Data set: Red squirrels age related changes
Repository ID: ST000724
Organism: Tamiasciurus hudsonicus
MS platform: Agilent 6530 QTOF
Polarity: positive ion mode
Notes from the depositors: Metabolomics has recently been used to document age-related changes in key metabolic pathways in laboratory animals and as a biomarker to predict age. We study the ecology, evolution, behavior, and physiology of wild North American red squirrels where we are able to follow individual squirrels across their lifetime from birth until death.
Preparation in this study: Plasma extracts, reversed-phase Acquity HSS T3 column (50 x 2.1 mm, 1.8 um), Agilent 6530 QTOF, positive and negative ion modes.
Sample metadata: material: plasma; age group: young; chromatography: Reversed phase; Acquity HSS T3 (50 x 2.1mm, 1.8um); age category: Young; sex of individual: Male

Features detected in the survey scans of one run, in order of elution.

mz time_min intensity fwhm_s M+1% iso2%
158.962 0.15 3.3e3 26 - -
145.955 0.51 1.3e4 3 10 18
140.998 0.51 1.2e4 3 - -
99.970 0.51 1.1e4 3 - -
142.990 0.51 5.5e3 2 - -
101.967 0.51 4.5e3 3 - -
128.019 0.51 3.1e3 2 - -
98.962 0.51 2.9e3 3 - -
188.979 0.51 2.4e3 2 - -
146.165 0.52 1.6e4 3 - -
130.086 0.52 9.7e3 3 - -
116.071 0.52 6.6e3 3 - -
115.088 0.52 3.6e3 2 - -
64.016 0.53 4.9e3 2 - -
169.094 0.54 6.6e3 4 - -
272.945 0.54 5.7e3 2 - -
408.920 0.54 4.7e3 3 - -
177.061 0.54 4.2e3 4 - -
313.037 0.54 4.0e3 3 - -
340.932 0.54 3.5e3 2 - -
259.064 0.54 2.8e3 3 - -
748.858 0.54 2.5e3 2 - -
544.897 0.54 2.3e3 2 - -
327.052 0.55 7.3e3 4 - -
531.013 0.55 4.1e3 3 - -
608.879 0.55 2.9e3 2 - -
612.882 0.55 2.6e3 2 - -
516.998 0.55 2.4e3 2 - -
736.857 0.56 1.5e4 2 - -
446.889 0.56 1.3e4 2 - -
668.869 0.56 9.5e3 2 - -
514.875 0.56 6.8e3 2 - -
812.834 0.56 6.3e3 2 - -
582.863 0.56 5.6e3 2 - -
839.339 0.56 5.6e3 2 - -
771.347 0.56 5.5e3 2 - -
106.950 0.56 4.9e3 3 - -
310.913 0.56 4.4e3 3 - -
737.360 0.56 4.2e3 2 - -
982.798 0.56 3.9e3 2 - -
